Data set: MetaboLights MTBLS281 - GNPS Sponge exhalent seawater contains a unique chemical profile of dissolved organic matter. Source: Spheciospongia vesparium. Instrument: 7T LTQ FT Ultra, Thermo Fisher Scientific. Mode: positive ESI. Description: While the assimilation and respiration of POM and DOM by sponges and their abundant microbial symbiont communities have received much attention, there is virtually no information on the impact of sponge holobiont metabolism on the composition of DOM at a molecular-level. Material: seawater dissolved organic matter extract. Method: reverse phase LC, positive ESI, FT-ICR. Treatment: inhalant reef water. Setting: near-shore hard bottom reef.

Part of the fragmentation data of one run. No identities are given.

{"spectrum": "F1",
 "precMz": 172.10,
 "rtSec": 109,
 "peaks": [[88.902,198],[89.972,183],[95.889,118],[111.903,122],[112.931,629],[129.874,247],[130.915,247],[144.028,123],[154.000,999],[154.982,117]]}

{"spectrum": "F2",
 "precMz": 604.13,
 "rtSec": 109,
 "peaks": [[204.037,203],[230.910,181],[521.846,329],[530.618,191],[552.258,215],[561.100,183],[585.216,390],[585.964,999],[587.148,335],[595.632,360]]}

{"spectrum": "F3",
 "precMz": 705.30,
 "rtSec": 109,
 "peaks": [[501.864,306],[617.133,199],[653.204,350],[669.454,288],[673.778,209],[683.149,415],[686.560,201],[687.110,999],[687.663,442],[698.497,183]]}

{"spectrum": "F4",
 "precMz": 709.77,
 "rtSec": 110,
 "peaks": [[476.769,331],[648.328,644],[665.142,414],[666.128,791],[673.102,319],[675.287,407],[689.313,700],[691.090,999],[692.224,889],[693.082,453]]}

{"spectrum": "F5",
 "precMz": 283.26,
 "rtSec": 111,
 "peaks": [[199.083,83],[221.033,106],[237.130,161],[238.021,114],[239.178,83],[240.855,96],[247.113,148],[255.091,84],[265.111,999],[265.993,196]]}

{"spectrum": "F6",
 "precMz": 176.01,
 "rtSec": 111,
 "peaks": [[115.863,139],[129.967,528],[133.875,181],[135.064,126],[139.951,443],[144.053,221],[148.047,451],[149.047,85],[158.093,999],[158.929,203]]}

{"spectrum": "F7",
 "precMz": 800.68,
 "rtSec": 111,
 "peaks": [[405.214,272],[495.309,162],[595.254,191],[626.222,386],[698.223,384],[738.132,592],[756.259,396],[770.580,371],[781.862,999],[782.384,183]]}

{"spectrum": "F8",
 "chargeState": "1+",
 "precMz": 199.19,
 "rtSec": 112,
 "peaks": [[80.988,78],[110.919,72],[138.938,163],[153.026,117],[157.056,83],[157.946,103],[163.159,233],[171.042,74],[181.004,999],[181.928,86]]}

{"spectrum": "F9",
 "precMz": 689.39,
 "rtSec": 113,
 "peaks": [[506.063,303],[512.531,297],[525.309,290],[591.113,368],[626.991,334],[645.163,589],[649.092,295],[664.383,421],[671.213,999],[672.153,915]]}

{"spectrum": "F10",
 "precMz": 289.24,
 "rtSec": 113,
 "peaks": [[144.988,128],[229.013,177],[230.172,215],[243.018,184],[244.119,143],[245.148,146],[253.023,117],[261.234,161],[271.088,999],[272.137,139]]}

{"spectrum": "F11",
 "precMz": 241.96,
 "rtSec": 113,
 "peaks": [[147.990,102],[182.098,175],[196.040,114],[198.210,115],[199.067,134],[200.862,301],[206.009,123],[214.144,125],[223.105,600],[224.037,999]]}

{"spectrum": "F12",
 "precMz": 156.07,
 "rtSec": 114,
 "peaks": [[57.889,102],[95.986,149],[97.113,79],[110.035,320],[113.938,999],[128.052,230],[129.093,40],[137.936,958],[138.965,206]]}

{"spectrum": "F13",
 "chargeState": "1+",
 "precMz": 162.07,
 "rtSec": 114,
 "peaks": [[118.895,274],[119.889,999],[121.000,55],[134.004,97],[137.863,63],[143.971,182],[144.883,48]]}

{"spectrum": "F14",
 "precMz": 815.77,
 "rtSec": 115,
 "peaks": [[596.312,478],[636.461,999],[670.356,823],[700.271,554],[742.233,377],[752.182,630],[771.120,535],[797.031,666],[797.852,593],[798.458,865]]}

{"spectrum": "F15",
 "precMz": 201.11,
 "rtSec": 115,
 "peaks": [[111.055,50],[128.859,341],[141.106,128],[155.024,96],[157.012,64],[159.845,72],[165.004,93],[173.156,82],[182.993,999],[184.010,49]]}

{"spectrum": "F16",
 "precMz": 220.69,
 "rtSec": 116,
 "peaks": [[161.094,75],[174.020,166],[175.106,188],[176.998,80],[177.975,171],[178.932,283],[192.164,159],[193.130,189],[201.981,999],[203.073,765]]}

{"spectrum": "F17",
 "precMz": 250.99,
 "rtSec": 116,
 "peaks": [[190.147,151],[203.973,153],[205.087,177],[206.152,193],[209.834,839],[215.125,145],[223.074,144],[232.069,641],[233.005,999],[234.094,170]]}

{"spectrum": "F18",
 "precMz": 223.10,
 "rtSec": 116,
 "peaks": [[148.844,93],[163.042,94],[176.966,606],[178.113,99],[180.980,110],[181.871,93],[195.003,160],[205.026,999],[205.999,119],[207.191,128]]}

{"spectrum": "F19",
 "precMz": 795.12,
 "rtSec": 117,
 "peaks": [[562.483,558],[602.422,563],[639.407,396],[660.515,511],[697.179,461],[716.085,652],[736.969,383],[746.728,426],[750.554,589],[777.091,999]]}

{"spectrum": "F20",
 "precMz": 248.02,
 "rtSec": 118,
 "peaks": [[135.003,63],[186.112,67],[187.959,112],[200.856,66],[202.177,138],[205.028,66],[206.065,86],[229.110,292],[230.116,999],[230.878,175]]}

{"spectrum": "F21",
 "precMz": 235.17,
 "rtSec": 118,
 "peaks": [[149.175,68],[174.920,119],[179.002,999],[189.015,207],[190.051,72],[193.002,122],[207.030,79],[217.008,999],[218.013,166],[226.164,79]]}

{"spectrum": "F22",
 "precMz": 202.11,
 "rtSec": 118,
 "peaks": [[125.992,136],[129.938,243],[139.891,125],[142.033,193],[156.133,85],[160.050,208],[169.943,128],[174.011,145],[183.978,999],[184.946,156]]}

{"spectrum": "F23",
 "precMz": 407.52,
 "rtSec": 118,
 "peaks": [[239.042,83],[345.265,77],[348.320,85],[362.142,82],[363.235,136],[364.126,158],[371.078,150],[371.994,103],[389.067,999],[390.227,710]]}

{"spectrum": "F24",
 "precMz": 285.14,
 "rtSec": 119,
 "peaks": [[197.139,137],[225.164,268],[225.991,115],[239.149,307],[241.187,120],[249.069,118],[252.074,299],[267.009,863],[267.970,116],[270.010,999]]}

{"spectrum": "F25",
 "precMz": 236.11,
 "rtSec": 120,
 "peaks": [[176.016,147],[179.064,94],[180.170,191],[190.019,178],[191.986,136],[193.994,113],[204.089,88],[208.043,166],[218.105,999],[219.103,184]]}

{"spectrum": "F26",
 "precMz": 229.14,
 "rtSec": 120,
 "peaks": [[128.895,153],[142.053,56],[146.903,236],[150.942,42],[167.022,51],[170.074,79],[183.099,84],[187.024,44],[192.962,100],[210.998,999]]}

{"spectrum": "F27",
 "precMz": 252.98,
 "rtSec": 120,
 "peaks": [[166.105,132],[191.976,201],[193.170,137],[197.016,214],[206.967,259],[208.047,276],[209.153,162],[234.129,679],[235.039,999],[235.883,539]]}

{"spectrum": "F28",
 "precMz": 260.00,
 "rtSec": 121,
 "peaks": [[200.029,177],[213.123,132],[213.995,134],[216.107,88],[218.821,201],[224.229,105],[231.130,115],[240.939,467],[242.003,999],[243.121,122]]}

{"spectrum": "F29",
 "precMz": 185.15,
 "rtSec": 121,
 "peaks": [[110.996,73],[121.127,60],[125.039,52],[139.093,118],[143.050,101],[149.138,225],[156.968,50],[167.066,999],[168.059,130],[176.129,98]]}

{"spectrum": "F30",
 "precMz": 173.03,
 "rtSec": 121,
 "peaks": [[112.998,112],[113.955,45],[126.998,54],[129.904,48],[131.020,94],[131.833,999],[145.010,58],[154.887,414]]}

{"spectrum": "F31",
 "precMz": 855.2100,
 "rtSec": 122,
 "peaks": [[654.340,338],[655.146,234],[659.326,277],[730.904,212],[774.885,328],[801.113,240],[819.136,216],[828.406,380],[836.158,316],[837.041,999]]}

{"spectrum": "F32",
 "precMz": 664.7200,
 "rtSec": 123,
 "peaks": [[551.937,299],[594.781,268],[602.187,239],[608.813,188],[620.433,316],[621.392,283],[646.185,999],[646.952,859],[647.473,257],[648.138,333]]}

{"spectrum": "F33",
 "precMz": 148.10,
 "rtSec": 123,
 "peaks": [[101.871,535],[103.122,176],[103.978,134],[106.941,66],[110.969,60],[120.093,178],[129.893,999],[130.895,223],[139.104,308],[140.001,97]]}

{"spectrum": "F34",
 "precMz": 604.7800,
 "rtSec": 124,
 "peaks": [[428.227,240],[443.149,160],[511.174,140],[568.490,213],[569.140,262],[573.413,225],[586.107,999],[587.164,904],[588.093,230],[595.289,375]]}

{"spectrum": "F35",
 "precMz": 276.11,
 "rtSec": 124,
 "peaks": [[195.969,81],[216.071,93],[219.155,117],[230.096,170],[231.048,92],[232.206,106],[234.935,58],[248.133,56],[258.083,999],[258.972,71]]}

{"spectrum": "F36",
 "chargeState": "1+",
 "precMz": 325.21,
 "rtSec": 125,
 "peaks": [[196.133,55],[213.066,40],[265.037,60],[268.079,295],[269.185,999],[279.260,76],[281.076,82],[289.131,84],[307.089,416],[308.132,226]]}

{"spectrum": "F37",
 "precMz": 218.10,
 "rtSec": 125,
 "peaks": [[126.073,169],[130.073,219],[167.946,668],[172.074,166],[176.178,237],[176.893,256],[182.106,171],[186.054,532],[190.072,181],[199.987,999]]}

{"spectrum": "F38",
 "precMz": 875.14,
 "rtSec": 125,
 "peaks": [[743.498,329],[794.756,488],[828.117,364],[829.222,247],[831.139,207],[831.759,221],[839.184,458],[842.115,408],[856.429,522],[857.199,999]]}

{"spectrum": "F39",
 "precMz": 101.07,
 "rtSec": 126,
 "peaks": [[54.903,71],[55.933,85],[73.972,290],[82.949,999]]}

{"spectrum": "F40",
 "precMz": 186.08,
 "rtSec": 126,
 "peaks": [[125.978,218],[126.941,125],[137.960,104],[140.074,71],[142.000,81],[143.973,154],[150.083,56],[158.028,70],[168.003,999],[169.057,94]]}

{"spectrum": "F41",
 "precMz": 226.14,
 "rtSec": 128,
 "peaks": [[148.036,160],[166.154,351],[168.078,66],[180.159,161],[182.046,91],[184.883,61],[189.986,63],[190.986,69],[208.084,999],[209.056,626]]}

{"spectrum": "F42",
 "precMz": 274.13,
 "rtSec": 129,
 "peaks": [[214.059,792],[228.049,143],[229.232,85],[230.109,165],[232.944,108],[238.042,184],[243.247,85],[255.977,999],[256.981,226],[265.051,168]]}

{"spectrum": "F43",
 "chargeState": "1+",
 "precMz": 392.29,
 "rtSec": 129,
 "peaks": [[148.962,302],[320.240,94],[330.140,144],[346.097,95],[347.205,138],[348.159,203],[356.109,252],[374.134,999],[375.178,649],[383.348,123]]}

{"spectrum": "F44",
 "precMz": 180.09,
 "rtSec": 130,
 "peaks": [[93.872,156],[123.926,371],[134.030,124],[137.058,553],[137.965,285],[138.961,186],[152.104,426],[161.972,999],[162.984,378],[171.017,330]]}

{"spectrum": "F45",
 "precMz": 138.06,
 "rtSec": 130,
 "peaks": [[69.048,43],[82.018,64],[94.906,57],[95.916,999],[97.010,293],[109.890,215],[110.985,192],[114.935,189],[119.889,386],[121.014,766]]}

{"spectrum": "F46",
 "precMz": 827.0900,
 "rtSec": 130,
 "peaks": [[617.318,78],[726.428,81],[736.615,130],[777.783,156],[782.123,122],[783.008,124],[790.794,97],[808.188,298],[809.293,999],[817.210,108]]}

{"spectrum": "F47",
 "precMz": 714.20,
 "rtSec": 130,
 "peaks": [[608.004,218],[624.060,118],[655.309,218],[670.029,218],[673.687,200],[678.140,205],[695.854,999],[696.466,213],[697.221,180],[704.598,243]]}

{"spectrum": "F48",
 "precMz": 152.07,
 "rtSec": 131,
 "peaks": [[82.927,848],[109.017,55],[109.945,999],[110.980,181],[123.025,44],[124.000,109],[133.998,293]]}

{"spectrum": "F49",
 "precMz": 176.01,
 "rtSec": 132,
 "peaks": [[125.967,117],[129.918,268],[132.981,175],[134.045,241],[143.974,102],[148.131,558],[156.919,182],[157.956,999],[158.962,190],[167.016,236]]}

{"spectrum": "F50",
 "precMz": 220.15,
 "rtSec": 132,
 "peaks": [[86.914,283],[174.167,171],[176.038,122],[177.998,216],[184.177,98],[192.077,280],[202.029,999],[202.941,204],[210.991,114],[220.148,981]]}

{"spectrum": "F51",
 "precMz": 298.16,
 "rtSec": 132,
 "peaks": [[236.064,83],[238.053,479],[239.028,104],[252.072,185],[253.154,87],[254.055,124],[262.138,187],[279.141,76],[280.133,999],[281.053,224]]}

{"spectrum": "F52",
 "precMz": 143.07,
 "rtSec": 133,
 "peaks": [[70.895,90],[82.917,88],[97.055,407],[100.866,91],[102.019,320],[110.933,516],[114.889,153],[119.958,110],[124.921,999],[134.048,93]]}

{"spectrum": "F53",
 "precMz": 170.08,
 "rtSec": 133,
 "peaks": [[109.906,56],[123.968,79],[127.931,154],[152.002,531],[152.960,63],[160.992,999]]}

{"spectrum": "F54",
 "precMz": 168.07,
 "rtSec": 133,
 "peaks": [[83.882,329],[85.007,60],[122.007,76],[124.071,68],[125.949,913],[138.047,70],[140.000,99],[149.911,999],[150.950,232],[158.844,89]]}

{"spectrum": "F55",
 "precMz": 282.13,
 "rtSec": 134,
 "peaks": [[220.048,55],[221.074,46],[221.997,100],[224.079,45],[236.099,117],[238.129,77],[246.125,67],[263.126,106],[264.118,999],[265.109,64]]}

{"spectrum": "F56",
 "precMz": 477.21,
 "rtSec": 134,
 "peaks": [[313.062,67],[339.080,86],[393.319,76],[431.155,49],[432.200,92],[433.118,106],[441.204,83],[458.194,286],[459.211,999],[460.152,229]]}

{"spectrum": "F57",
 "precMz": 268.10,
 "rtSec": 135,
 "peaks": [[135.962,537],[206.112,104],[208.113,197],[222.045,209],[223.142,65],[224.110,160],[232.157,149],[249.155,126],[250.089,999],[251.031,146]]}

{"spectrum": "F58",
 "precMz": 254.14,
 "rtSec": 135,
 "peaks": [[179.955,106],[194.018,434],[195.054,97],[208.085,308],[210.134,134],[218.064,92],[226.038,81],[235.117,141],[236.053,999],[237.029,190]]}

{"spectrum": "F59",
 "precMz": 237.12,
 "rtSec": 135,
 "peaks": [[164.963,76],[176.977,144],[178.068,84],[191.070,169],[193.021,146],[209.069,212],[219.065,999],[220.006,200],[228.267,91],[237.117,898]]}

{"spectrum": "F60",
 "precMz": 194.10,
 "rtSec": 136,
 "peaks": [[83.908,132],[138.034,534],[147.967,415],[150.071,185],[151.988,148],[162.995,229],[165.981,160],[176.088,999],[177.039,269],[179.058,222]]}
